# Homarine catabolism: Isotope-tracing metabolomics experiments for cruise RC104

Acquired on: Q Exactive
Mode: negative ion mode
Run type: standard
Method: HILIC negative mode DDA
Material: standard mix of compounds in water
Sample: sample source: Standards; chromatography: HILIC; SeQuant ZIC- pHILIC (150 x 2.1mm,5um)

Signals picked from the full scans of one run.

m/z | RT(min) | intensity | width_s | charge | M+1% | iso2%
146.046 | 19.55 | 1.1e4 | 16 | - | - | -
152.970 | 19.55 | 1.0e4 | 24 | - | - | -
274.922 | 19.57 | 1.2e4 | 10 | - | - | -
61.017 | 19.59 | 5.2e4 | 8 | - | - | -
311.896 | 19.59 | 1.0e4 | 25 | - | - | -
149.035 | 19.61 | 1.9e4 | 16 | - | - | -
115.029 | 19.61 | 1.8e4 | 17 | - | - | -
230.104 | 19.61 | 1.5e4 | 9 | - | - | -
174.078 | 19.61 | 1.5e4 | 20 | - | - | -
168.041 | 19.61 | 1.5e4 | 26 | - | - | -
96.044 | 19.61 | 1.5e4 | 28 | - | - | -
205.073 | 19.61 | 1.5e4 | 23 | - | - | -
180.077 | 19.61 | 1.3e4 | 23 | - | - | -
176.057 | 19.61 | 1.0e4 | 9 | - | - | -
93.008 | 19.63 | 6.0e4 | 14 | - | - | -
160.051 | 19.63 | 4.9e4 | 6 | - | - | -
146.071 | 19.63 | 4.0e4 | 8 | - | - | -
135.055 | 19.63 | 3.8e4 | 13 | - | - | -
119.060 | 19.63 | 3.5e4 | 8 | - | - | -
208.949 | 19.63 | 3.5e4 | 12 | - | - | -
120.019 | 19.63 | 3.2e4 | 15 | - | - | -
133.059 | 19.63 | 3.0e4 | 7 | - | - | -
135.030 | 19.63 | 2.6e4 | 15 | - | - | -
248.965 | 19.63 | 2.4e4 | 22 | - | - | -
184.062 | 19.63 | 2.2e4 | 42 | - | - | -
176.082 | 19.63 | 2.1e4 | 12 | - | - | -
193.072 | 19.63 | 2.1e4 | 19 | - | - | -
117.045 | 19.63 | 1.3e4 | 60 | - | - | -
203.093 | 19.63 | 1.3e4 | 25 | - | - | -
119.035 | 19.63 | 1.3e4 | 22 | - | - | -
93.044 | 19.63 | 1.2e4 | 33 | - | - | -
94.003 | 19.65 | 3.9e4 | 5 | - | - | -
256.236 | 19.65 | 1.7e4 | 133 | - | - | -
157.011 | 19.65 | 1.7e4 | 10 | - | - | -
85.003 | 19.65 | 1.6e4 | 13 | - | - | -
274.909 | 19.65 | 1.5e4 | 39 | - | - | -
316.901 | 19.68 | 1.8e4 | 17 | - | - | -
290.922 | 19.68 | 1.7e4 | 12 | - | - | -
121.028 | 19.70 | 3.7e4 | 22 | - | - | -
208.949 | 19.72 | 4.3e4 | 10 | - | - | -
264.412 | 19.72 | 2.0e4 | 48 | - | - | -
251.422 | 19.72 | 2.0e4 | 22 | - | - | -
264.943 | 19.72 | 1.9e4 | 9 | - | - | -
116.958 | 19.72 | 1.9e4 | 23 | - | - | -
165.019 | 19.72 | 1.5e4 | 9 | - | - | -
103.014 | 19.72 | 1.2e4 | 27 | - | - | -
200.953 | 19.72 | 1.1e4 | 8 | - | - | -
212.132 | 19.74 | 2.8e4 | 9 | - | - | -
155.045 | 19.74 | 2.3e4 | 15 | - | - | -
141.030 | 19.74 | 2.2e4 | 21 | - | - | -
118.003 | 19.74 | 1.8e4 | 16 | - | - | -
235.121 | 19.74 | 1.8e4 | 19 | - | - | -
296.898 | 19.74 | 1.5e4 | 9 | - | - | -
109.076 | 19.74 | 1.4e4 | 6 | - | - | -
107.060 | 19.74 | 1.3e4 | 13 | - | - | -
109.003 | 19.74 | 1.1e4 | 9 | - | - | -
139.061 | 19.74 | 1.1e4 | 17 | - | - | -
139.974 | 19.74 | 1.0e4 | 10 | - | - | -
157.011 | 19.76 | 1.6e4 | 17 | - | - | -
61.003 | 19.76 | 1.4e4 | 76 | - | - | -
183.067 | 19.76 | 1.2e4 | 19 | - | - | -
71.013 | 19.76 | 1.2e4 | 23 | - | - | -
199.170 | 19.78 | 1.9e4 | 66 | - | - | -
288.958 | 19.78 | 1.4e4 | 20 | - | - | -
156.041 | 19.78 | 1.1e4 | 30 | - | - | -
177.077 | 19.80 | 6.2e4 | 10 | - | - | -
146.035 | 19.80 | 4.5e4 | 14 | - | - | -
150.030 | 19.80 | 4.2e4 | 6 | - | - | -
166.061 | 19.80 | 4.2e4 | 23 | - | - | -
134.071 | 19.80 | 3.8e4 | 22 | - | - | -
127.050 | 19.80 | 3.7e4 | 17 | - | - | -
135.055 | 19.80 | 3.6e4 | 13 | - | - | -
89.013 | 19.80 | 3.4e4 | 8 | - | - | -
117.019 | 19.80 | 3.0e4 | 8 | - | - | -
104.024 | 19.80 | 2.9e4 | 12 | - | - | -
214.933 | 19.80 | 2.6e4 | 122 | - | - | -
178.061 | 19.80 | 2.5e4 | 11 | - | - | -
132.019 | 19.80 | 2.4e4 | 26 | - | - | -
61.001 | 19.80 | 2.4e4 | 28 | - | - | -
149.035 | 19.80 | 2.2e4 | 8 | - | - | -
85.039 | 19.80 | 2.1e4 | 22 | - | - | -
210.078 | 19.80 | 2.0e4 | 41 | - | - | -
162.078 | 19.80 | 1.9e4 | 39 | - | - | -
164.065 | 19.80 | 1.8e4 | 6 | - | - | -
200.093 | 19.80 | 1.6e4 | 27 | - | - | -
149.054 | 19.80 | 1.6e4 | 33 | - | - | -
192.976 | 19.80 | 1.6e4 | 22 | - | - | -
159.030 | 19.80 | 1.4e4 | 9 | - | - | -
203.057 | 19.80 | 1.3e4 | 9 | - | - | -
340.916 | 19.80 | 1.2e4 | 64 | - | - | -
212.938 | 19.80 | 1.0e4 | 10 | - | - | -
158.016 | 19.80 | 1.0e4 | 13 | - | - | -
119.024 | 19.82 | 5.2e4 | 5 | - | - | -
96.008 | 19.82 | 4.8e4 | 24 | - | - | -
152.046 | 19.82 | 4.5e4 | 37 | - | - | -
139.050 | 19.82 | 4.3e4 | 25 | - | - | -
173.046 | 19.82 | 3.6e4 | 14 | - | - | -
135.019 | 19.82 | 3.1e4 | 12 | - | - | -
165.077 | 19.82 | 2.7e4 | 28 | - | - | -
107.037 | 19.82 | 2.6e4 | 21 | - | - | -
241.923 | 19.82 | 2.6e4 | 32 | - | - | -
228.089 | 19.82 | 2.6e4 | 10 | - | - | -
185.083 | 19.82 | 2.5e4 | 27 | - | - | -
188.057 | 19.82 | 2.3e4 | 33 | - | - | -
96.910 | 19.82 | 2.1e4 | 23 | - | - | -
126.030 | 19.82 | 2.0e4 | 14 | - | - | -
115.014 | 19.82 | 1.7e4 | 68 | - | - | -
225.089 | 19.82 | 1.4e4 | 25 | - | - | -
123.030 | 19.82 | 1.3e4 | 13 | - | - | -
251.921 | 19.82 | 1.2e4 | 16 | - | - | -
153.030 | 19.82 | 1.1e4 | 17 | - | - | -
196.062 | 19.82 | 1.0e4 | 9 | - | - | -
123.901 | 19.85 | 1.3e4 | 24 | - | - | -
227.057 | 19.85 | 1.2e4 | 8 | - | - | -
131.997 | 19.87 | 1.3e4 | 47 | - | - | -
212.112 | 19.87 | 1.0e4 | 9 | - | - | -
94.040 | 19.89 | 1.6e4 | 51 | - | - | -
261.913 | 19.91 | 2.2e4 | 52 | - | - | -
61.043 | 19.91 | 1.7e4 | 10 | - | - | -
206.162 | 19.91 | 1.3e4 | 34 | - | - | -
318.886 | 19.91 | 1.3e4 | 12 | - | - | -
61.115 | 19.93 | 2.7e4 | 8 | - | - | -
61.026 | 19.93 | 1.9e4 | 8 | - | - | -
129.029 | 19.93 | 1.8e4 | 47 | - | - | -
79.029 | 19.93 | 1.2e4 | 29 | - | - | -
248.973 | 19.93 | 1.0e4 | 12 | - | - | -
61.036 | 19.96 | 3.6e4 | 15 | - | - | -
152.034 | 19.96 | 1.2e4 | 30 | - | - | -
158.071 | 19.97 | 1.4e4 | 9 | - | - | -
123.038 | 19.97 | 1.1e4 | 11 | - | - | -
215.082 | 20.00 | 1.7e4 | 108 | - | - | -
187.062 | 20.02 | 4.0e4 | 14 | - | - | -
142.040 | 20.02 | 2.2e4 | 133 | - | - | -
158.035 | 20.02 | 1.4e4 | 31 | - | - | -
249.966 | 20.02 | 1.4e4 | 35 | - | - | -
204.088 | 20.02 | 1.2e4 | 35 | - | - | -
168.960 | 20.02 | 1.0e4 | 18 | - | - | -
198.078 | 20.04 | 2.8e4 | 28 | - | - | -
158.046 | 20.04 | 2.1e4 | 6 | - | - | -
156.056 | 20.04 | 1.8e4 | 47 | - | - | -
176.082 | 20.04 | 1.8e4 | 42 | - | - | -
157.011 | 20.04 | 1.6e4 | 8 | - | - | -
203.057 | 20.04 | 1.1e4 | 23 | - | - | -
208.949 | 20.06 | 4.6e4 | 40 | - | - | -
211.280 | 20.06 | 4.2e4 | 13 | - | - | -
212.131 | 20.06 | 3.5e4 | 85 | - | - | -
99.055 | 20.06 | 1.3e4 | 53 | - | - | -
99.044 | 20.06 | 1.1e4 | 11 | - | - | -
348.881 | 20.08 | 1.0e4 | 14 | - | - | -
61.026 | 20.10 | 1.8e4 | 23 | - | - | -
293.176 | 20.10 | 1.2e4 | 16 | - | - | -
143.070 | 20.10 | 1.0e4 | 17 | - | - | -
212.018 | 20.12 | 2.9e4 | 24 | - | - | -
61.004 | 20.12 | 1.6e4 | 22 | - | - | -
251.423 | 20.12 | 1.4e4 | 10 | - | - | -
195.947 | 20.12 | 1.3e4 | 13 | - | - | -
162.030 | 20.12 | 1.2e4 | 8 | - | - | -
212.874 | 20.15 | 4.7e4 | 37 | - | - | -
312.397 | 20.15 | 1.0e4 | 9 | - | - | -
298.904 | 20.15 | 9.9e3 | 19 | - | - | -
121.028 | 20.16 | 3.3e4 | 18 | - | - | -
212.123 | 20.16 | 1.8e4 | 58 | - | - | -
174.078 | 20.16 | 1.7e4 | 65 | - | - | -
84.044 | 20.16 | 1.1e4 | 25 | - | - | -
256.947 | 20.19 | 4.6e4 | 386 | - | - | -
61.002 | 20.19 | 1.7e4 | 12 | - | - | -
61.043 | 20.19 | 1.3e4 | 19 | - | - | -
152.954 | 20.19 | 1.3e4 | 22 | - | - | -
61.036 | 20.21 | 4.1e4 | 24 | - | - | -
229.915 | 20.21 | 1.4e4 | 9 | - | - | -
139.061 | 20.21 | 1.1e4 | 19 | - | - | -
134.988 | 20.21 | 1.0e4 | 20 | - | - | -
141.000 | 20.23 | 6.5e4 | 81 | - | - | -
122.024 | 20.23 | 1.7e4 | 70 | - | - | -
141.066 | 20.23 | 1.6e4 | 33 | - | - | -
192.976 | 20.23 | 1.0e4 | 25 | - | - | -
251.921 | 20.25 | 1.2e4 | 9 | - | - | -
255.923 | 20.25 | 1.2e4 | 5 | - | - | -
249.966 | 20.25 | 1.1e4 | 9 | - | - | -
262.912 | 20.27 | 1.8e4 | 20 | - | - | -
157.010 | 20.27 | 1.3e4 | 11 | - | - | -
118.004 | 20.29 | 1.7e4 | 24 | - | - | -
179.941 | 20.29 | 1.2e4 | 17 | - | - | -
144.056 | 20.32 | 5.1e4 | 17 | - | - | -
115.029 | 20.32 | 1.7e4 | 20 | - | - | -
242.423 | 20.32 | 1.3e4 | 16 | - | - | -
149.054 | 20.32 | 1.3e4 | 6 | - | - | -
66.008 | 20.34 | 6.1e4 | 7 | - | - | -
65.997 | 20.34 | 5.2e4 | 22 | - | - | -
173.082 | 20.34 | 3.2e4 | 8 | - | - | -
147.030 | 20.34 | 1.7e4 | 6 | - | - | -
155.045 | 20.34 | 1.6e4 | 16 | - | - | -
117.045 | 20.34 | 1.4e4 | 24 | - | - | -
93.000 | 20.34 | 1.3e4 | 13 | - | - | -
122.071 | 20.34 | 1.3e4 | 57 | - | - | -
106.048 | 20.34 | 1.1e4 | 42 | - | - | -
149.046 | 20.36 | 5.7e4 | 13 | - | - | -
121.028 | 20.36 | 3.6e4 | 5 | - | - | -
112.039 | 20.36 | 2.8e4 | 11 | - | - | -
262.902 | 20.36 | 2.0e4 | 16 | - | - | -
